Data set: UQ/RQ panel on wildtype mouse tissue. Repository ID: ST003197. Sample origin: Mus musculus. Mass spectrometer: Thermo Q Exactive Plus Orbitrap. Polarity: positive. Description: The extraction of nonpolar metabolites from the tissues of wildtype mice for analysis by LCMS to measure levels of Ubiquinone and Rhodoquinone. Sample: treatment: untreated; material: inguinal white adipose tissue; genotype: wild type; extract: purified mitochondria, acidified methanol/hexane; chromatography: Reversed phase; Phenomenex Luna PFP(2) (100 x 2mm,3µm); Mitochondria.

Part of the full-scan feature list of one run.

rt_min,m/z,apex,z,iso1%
9.72,652.7,1.5e4,-,-
9.72,621.7,4.8e4,1,9
9.72,623.7,4.5e4,-,-
9.72,648.7,3.9e4,1,61
9.72,835.6,3.7e4,-,-
9.72,681.7,3.0e4,1,46
9.72,658.7,2.9e4,1,63
9.72,678.7,2.9e4,-,-
9.72,811.6,2.8e4,-,-
9.72,820.6,2.7e4,-,-
9.72,614.7,2.7e4,1,62
9.72,699.7,2.3e4,-,-
9.72,688.7,2.2e4,-,-
9.72,697.7,2.1e4,-,-
9.72,610.7,2.0e4,1,30
9.72,829.6,1.8e4,1,83
9.72,646.7,1.8e4,-,-
9.72,698.7,1.7e4,1,68
9.72,608.8,1.7e4,1,61
9.72,844.7,1.6e4,-,-
9.72,693.7,1.6e4,-,-
9.72,827.6,1.5e4,-,-
9.72,748.7,1.5e4,-,-
9.72,743.6,1.5e4,-,-
9.72,928.8,6.9e4,1,61
9.72,690.7,3.3e4,-,-
9.72,626.7,3.2e4,-,-
9.72,636.8,2.2e4,1,53
9.72,717.7,2.2e4,1,55
9.72,662.7,2.2e4,-,-
9.72,715.7,2.1e4,-,-
9.72,630.8,2.0e4,-,-
9.72,726.7,2.0e4,-,-
9.72,706.7,1.9e4,-,-
9.72,852.6,1.9e4,1,85
9.72,801.6,1.9e4,-,-
9.72,709.7,1.9e4,-,-
9.72,667.7,1.8e4,-,-
9.72,841.6,1.8e4,1,82
9.72,798.6,1.7e4,-,-
9.72,771.7,1.6e4,1,79
9.72,628.7,1.6e4,-,-
9.72,775.7,1.6e4,-,-
9.72,724.7,1.5e4,-,-
9.72,779.6,1.5e4,1,73
9.72,950.6,1.5e4,-,-
9.73,689.7,2.8e4,-,-
9.73,658.7,2.7e4,1,67
9.73,716.7,1.9e4,-,-
9.73,707.7,1.9e4,-,-
9.73,617.8,1.7e4,-,-
9.73,948.6,1.7e4,1,93
9.73,839.7,1.7e4,1,64
9.73,763.6,1.6e4,-,-
9.73,705.7,1.6e4,-,-
9.73,629.8,1.6e4,-,-
9.73,637.8,1.6e4,1,61
9.73,888.6,1.6e4,-,-
9.73,658.0,2.2e4,1,40
9.73,682.7,2.2e4,-,-
9.73,700.8,2.2e4,-,-
9.73,677.7,2.0e4,-,-
9.73,701.8,1.7e4,1,56
9.73,756.7,1.7e4,-,-
9.73,828.6,1.6e4,-,-
9.73,862.5,1.5e4,-,-
9.73,723.7,1.5e4,-,-
9.73,625.8,2.4e4,-,-
9.73,620.8,1.7e4,-,-
9.73,618.8,1.7e4,-,-
9.73,822.6,1.5e4,-,-
9.73,619.8,1.5e4,-,-
9.73,671.7,1.7e4,1,37
9.73,649.7,1.6e4,-,-
9.74,954.8,4.8e4,-,-
9.74,895.7,1.9e4,-,-
9.74,641.7,1.7e4,1,57
9.74,627.9,1.6e4,-,-
9.74,618.8,1.6e4,-,-
9.74,804.6,1.6e4,-,-
9.74,782.6,9.8e4,-,-
9.74,760.6,8.5e4,1,48
9.74,901.8,2.5e4,-,-
9.74,926.8,2.1e4,1,69
9.74,809.6,7.4e4,-,-
9.75,605.5,4.2e4,1,26
9.75,874.7,1.6e4,-,-
9.76,834.6,6.1e4,-,-
9.76,605.6,3.7e4,-,-
9.76,926.8,2.4e4,-,-
9.76,928.8,8.7e4,1,56
9.76,900.7,6.2e4,1,50
9.76,732.6,6.1e4,1,46
9.76,902.8,2.9e4,1,52
9.76,846.6,1.8e4,-,-
9.76,734.6,5.8e4,-,-
9.76,954.8,5.1e4,1,59
9.76,872.7,4.9e4,-,-
9.76,788.6,4.6e4,-,-
9.76,792.6,3.9e4,-,-
9.76,886.8,2.3e4,1,52
9.76,604.5,1.6e4,-,-
9.76,870.7,2.0e4,-,-
9.77,605.6,4.4e4,1,44
9.77,815.7,2.0e4,-,-
9.77,784.6,7.2e4,1,40
9.77,783.6,7.1e4,-,-
9.77,786.6,3.7e4,1,47
9.77,603.5,4.1e4,-,-
9.77,703.5,1.5e4,-,-
9.78,846.6,2.4e4,1,48
9.78,837.5,5.1e4,-,-
9.78,606.6,2.2e4,-,-
9.78,783.6,6.7e4,-,-
9.78,834.6,5.7e4,-,-
9.78,818.6,1.6e4,-,-
9.78,735.6,2.5e4,-,-
9.79,836.5,9.8e4,-,-
9.79,838.6,2.4e4,-,-
9.79,651.5,1.8e4,-,-
9.79,759.6,1.0e5,-,-
9.79,902.7,1.9e4,-,-
9.79,605.5,4.7e4,-,-
9.80,815.7,2.2e4,-,-
9.80,749.5,2.4e4,1,65
9.80,603.6,2.6e4,-,-
9.80,846.6,1.8e4,1,54
9.81,761.6,4.8e4,-,-
9.81,902.7,2.0e4,-,-
9.81,809.6,6.9e4,-,-
9.81,627.5,2.5e4,1,52
9.81,834.6,3.9e4,-,-
9.81,786.6,2.3e4,-,-
9.82,815.7,1.9e4,-,-
9.82,605.6,4.1e4,-,-
9.82,928.8,4.9e4,-,-
9.82,812.5,2.1e4,-,-
9.82,873.7,1.7e4,-,-
9.82,803.5,1.5e4,-,-
9.83,785.6,1.8e4,-,-
9.83,761.6,3.8e4,-,-
9.83,735.6,1.9e4,-,-
9.83,610.2,1.7e4,-,-
9.85,733.6,1.8e4,-,-
9.85,759.6,7.4e4,-,-
9.85,808.6,1.1e5,-,-
9.85,785.6,1.9e4,-,-
9.86,606.6,1.6e4,-,-
9.86,734.6,4.0e4,-,-
9.86,900.7,2.1e4,1,69
9.86,782.6,8.6e4,1,52
9.86,809.6,5.4e4,-,-
9.87,610.2,2.0e4,-,-
9.87,732.6,4.1e4,-,-
9.88,784.6,3.9e4,-,-
9.88,603.5,2.1e4,-,-
9.88,815.7,1.6e4,-,-
9.89,782.6,7.9e4,1,51
9.89,808.6,1.1e5,1,46
9.90,732.6,3.5e4,-,-
9.91,808.6,1.1e5,-,-
9.91,603.6,2.0e4,-,-
9.91,928.8,3.5e4,-,-
9.91,605.5,3.1e4,1,45
9.91,610.2,2.0e4,-,-
9.92,872.7,1.9e4,-,-
9.93,815.7,1.7e4,-,-
9.93,808.6,1.0e5,-,-
9.93,807.6,6.1e4,-,-
9.93,900.7,2.0e4,-,-
9.94,761.6,3.8e4,-,-
9.94,815.7,1.6e4,-,-
9.94,872.7,1.7e4,-,-
9.95,928.8,3.3e4,-,-
9.95,765.5,2.1e4,-,-
9.96,782.6,8.2e4,-,-
9.96,760.6,8.1e4,-,-
9.96,734.6,4.1e4,-,-
9.96,872.7,2.0e4,-,-
9.96,815.7,1.8e4,-,-
9.96,808.6,1.0e5,1,50
9.96,807.6,6.2e4,-,-
9.96,663.5,6.0e4,-,-
9.96,605.5,3.0e4,1,50
9.97,759.6,6.4e4,-,-
9.97,783.6,4.2e4,-,-
9.98,760.6,8.2e4,-,-
9.98,815.7,1.9e4,-,-
9.98,664.5,3.9e4,-,-
9.99,732.6,3.6e4,-,-
9.99,611.2,1.6e4,-,-
9.99,760.6,7.6e4,-,-
9.99,809.6,4.2e4,-,-
9.99,815.7,1.6e4,-,-
10.00,603.5,1.8e4,-,-
10.00,605.5,2.5e4,-,-
10.01,758.2,2.2e4,-,-
10.01,828.6,2.4e4,-,-
10.01,830.6,2.1e4,-,-
10.02,771.5,2.9e4,1,49
10.02,780.6,2.8e4,1,50
10.03,758.6,8.9e4,-,-
10.04,782.6,7.1e4,-,-
10.05,758.6,1.1e5,-,-
10.05,928.8,2.2e4,-,-
10.06,758.6,1.2e5,-,-
10.06,760.6,6.7e4,1,41
10.06,603.5,2.0e4,-,-
10.06,612.2,1.7e4,-,-
10.08,760.6,6.8e4,-,-
10.08,783.6,3.2e4,-,-
10.08,605.5,2.5e4,-,-
10.08,809.6,4.3e4,-,-
10.09,603.5,1.8e4,-,-
10.09,722.5,1.7e4,-,-
10.09,761.6,3.4e4,-,-
10.10,928.8,2.8e4,-,-
10.10,815.7,1.8e4,-,-
10.11,928.8,3.0e4,-,-
10.11,605.5,2.8e4,-,-
10.11,815.7,1.8e4,-,-
10.11,760.6,8.0e4,-,-
10.12,663.5,7.4e4,-,-
10.12,782.6,7.7e4,-,-
10.12,807.6,5.9e4,-,-
10.12,605.5,2.9e4,-,-
10.15,900.7,2.2e4,-,-
10.15,809.6,5.1e4,-,-
10.15,760.6,8.6e4,-,-
10.15,782.6,7.6e4,-,-
10.15,759.6,6.8e4,-,-
10.15,611.2,1.8e4,-,-
10.16,928.8,3.1e4,-,-
10.16,603.5,1.7e4,-,-
10.17,761.6,3.7e4,-,-
10.18,783.6,4.0e4,-,-
10.18,603.5,1.8e4,-,-
10.18,627.5,2.0e4,-,-
10.19,806.6,1.1e5,-,-
10.19,808.6,9.9e4,-,-
10.19,782.6,7.4e4,-,-
10.19,610.2,3.0e4,-,-
10.19,603.5,2.1e4,-,-
10.19,606.5,1.5e4,-,-
10.19,663.5,8.7e4,-,-
10.19,760.6,8.7e4,-,-
10.21,760.6,7.9e4,-,-
10.22,603.5,1.8e4,-,-
10.22,664.5,5.6e4,-,-
10.22,760.6,8.7e4,-,-
10.24,764.5,7.3e4,-,-
10.24,765.5,3.6e4,-,-
10.24,732.6,3.5e4,-,-
10.24,815.7,1.9e4,-,-
10.25,808.6,9.4e4,-,-
10.25,664.5,6.5e4,-,-
10.25,928.8,3.0e4,-,-
10.25,603.5,2.0e4,-,-
10.25,601.5,1.5e4,-,-
10.27,605.5,2.8e4,-,-
10.27,612.2,1.9e4,-,-
10.28,928.8,3.2e4,-,-
10.28,760.6,8.2e4,-,-
10.28,603.5,1.7e4,-,-
10.28,611.2,2.2e4,-,-
10.28,782.6,7.3e4,-,-
10.28,605.5,2.8e4,-,-
10.28,815.7,1.8e4,-,-
10.29,809.6,4.5e4,-,-
10.29,663.5,1.1e5,-,-
10.29,836.5,4.2e4,-,-
10.29,761.6,3.6e4,-,-
10.29,680.5,2.3e4,-,-
10.29,605.5,2.7e4,-,-
10.30,610.2,2.9e4,-,-
10.30,759.6,7.0e4,-,-
10.31,818.6,1.5e4,-,-
10.31,663.5,1.0e5,-,-
10.31,815.7,1.7e4,-,-
10.31,760.6,7.6e4,1,45
10.31,806.6,9.9e4,-,-
10.32,603.5,1.8e4,1,46
10.32,663.5,9.7e4,1,65
10.32,808.6,9.1e4,-,-
10.32,733.6,1.9e4,-,-
10.32,620.4,1.9e4,-,-
10.32,815.7,1.8e4,-,-
10.33,808.6,9.4e4,-,-
10.33,663.5,1.1e5,-,-
10.33,665.5,2.1e4,-,-
10.34,806.6,1.0e5,-,-
10.34,610.2,2.8e4,-,-
10.35,605.5,2.7e4,1,44
10.35,815.7,1.8e4,1,64
10.35,610.2,2.6e4,-,-
10.35,603.5,1.8e4,1,46
10.36,808.6,9.0e4,-,-
10.36,928.8,3.3e4,-,-
10.37,684.2,3.9e4,-,-
10.37,663.5,1.1e5,-,-
10.37,760.6,8.4e4,-,-
10.38,808.6,9.4e4,-,-
10.38,612.2,1.7e4,-,-
10.38,610.2,2.8e4,-,-
10.39,806.6,9.9e4,-,-
10.39,761.6,3.8e4,-,-
10.40,764.5,6.3e4,-,-
10.40,612.2,1.6e4,-,-
10.41,603.5,1.8e4,1,49
10.41,605.5,2.4e4,-,-
10.41,760.6,8.2e4,-,-
10.41,664.5,6.6e4,-,-
10.41,815.7,1.5e4,1,59
10.42,929.8,2.1e4,-,-
10.42,610.2,3.0e4,-,-
10.42,603.5,1.6e4,-,-
10.42,680.5,2.6e4,-,-
10.43,765.5,3.2e4,-,-
10.43,610.2,2.9e4,-,-
10.43,620.4,2.3e4,-,-
10.43,815.7,1.8e4,-,-
10.43,786.6,2.1e4,1,33
10.44,760.6,8.0e4,-,-
10.44,605.5,2.4e4,-,-
10.45,605.5,2.5e4,1,48
10.46,663.5,1.1e5,-,-
10.46,761.6,3.6e4,-,-
10.47,603.5,1.7e4,-,-
10.47,928.8,2.7e4,-,-
10.47,612.2,1.5e4,-,-
10.47,808.6,9.2e4,-,-
10.47,605.5,2.7e4,-,-
10.48,760.6,8.3e4,1,42
10.48,664.5,6.8e4,-,-
10.49,611.2,1.7e4,-,-
10.50,846.6,1.6e4,-,-
10.50,836.5,4.1e4,-,-
10.50,808.6,9.0e4,-,-
10.51,610.2,3.3e4,-,-
10.51,605.5,2.3e4,-,-
10.51,807.6,5.6e4,-,-
10.51,603.5,1.6e4,-,-
10.52,760.6,8.3e4,-,-
10.53,605.5,2.5e4,-,-
10.53,815.7,1.9e4,-,-
10.53,611.2,1.8e4,-,-
10.53,686.2,2.5e4,-,-
10.53,603.5,1.7e4,1,39
10.54,808.6,8.7e4,-,-
10.54,610.2,2.7e4,-,-
10.54,786.6,1.8e4,-,-
10.55,837.5,2.3e4,-,-
10.55,815.7,1.8e4,1,50
10.55,612.2,1.6e4,-,-
10.56,760.6,8.4e4,-,-
10.56,928.8,2.7e4,-,-
10.56,634.5,1.7e4,-,-
10.56,664.5,6.7e4,-,-
10.56,761.6,3.7e4,-,-
10.56,610.2,2.7e4,-,-
10.58,815.7,1.7e4,-,-
10.59,664.5,7.3e4,-,-
10.59,735.6,1.7e4,-,-
10.61,786.6,1.9e4,1,39
10.62,760.6,9.0e4,-,-
10.62,928.8,2.9e4,-,-
10.62,605.5,2.6e4,-,-
10.62,603.5,2.5e4,-,-
10.62,815.7,1.9e4,1,53
10.63,929.8,1.9e4,-,-
10.63,806.6,9.9e4,-,-
10.64,605.5,2.2e4,1,51
10.65,610.2,2.8e4,-,-
10.65,759.6,6.2e4,-,-
10.66,760.6,8.1e4,-,-
10.66,605.5,2.3e4,-,-
10.67,610.2,3.0e4,-,-
10.67,686.2,2.3e4,-,-
10.67,612.2,1.5e4,-,-
10.68,761.6,3.6e4,-,-
10.68,834.6,3.3e4,-,-
10.68,605.5,2.4e4,1,46
10.70,760.6,8.3e4,-,-
10.71,605.5,2.4e4,-,-
10.71,620.4,2.0e4,-,-
10.71,806.6,9.5e4,-,-
10.72,761.6,3.5e4,-,-
10.73,808.6,8.7e4,-,-
10.73,605.5,2.3e4,-,-
10.74,664.5,7.6e4,-,-
10.74,610.2,3.1e4,-,-
10.75,782.6,6.4e4,1,47
10.75,603.5,1.6e4,-,-
10.75,815.7,1.8e4,-,-
10.76,760.6,8.2e4,-,-
10.76,928.8,2.8e4,-,-
10.76,605.6,2.4e4,-,-
10.77,734.6,3.7e4,-,-
10.78,806.6,8.9e4,-,-
10.78,732.6,3.2e4,-,-
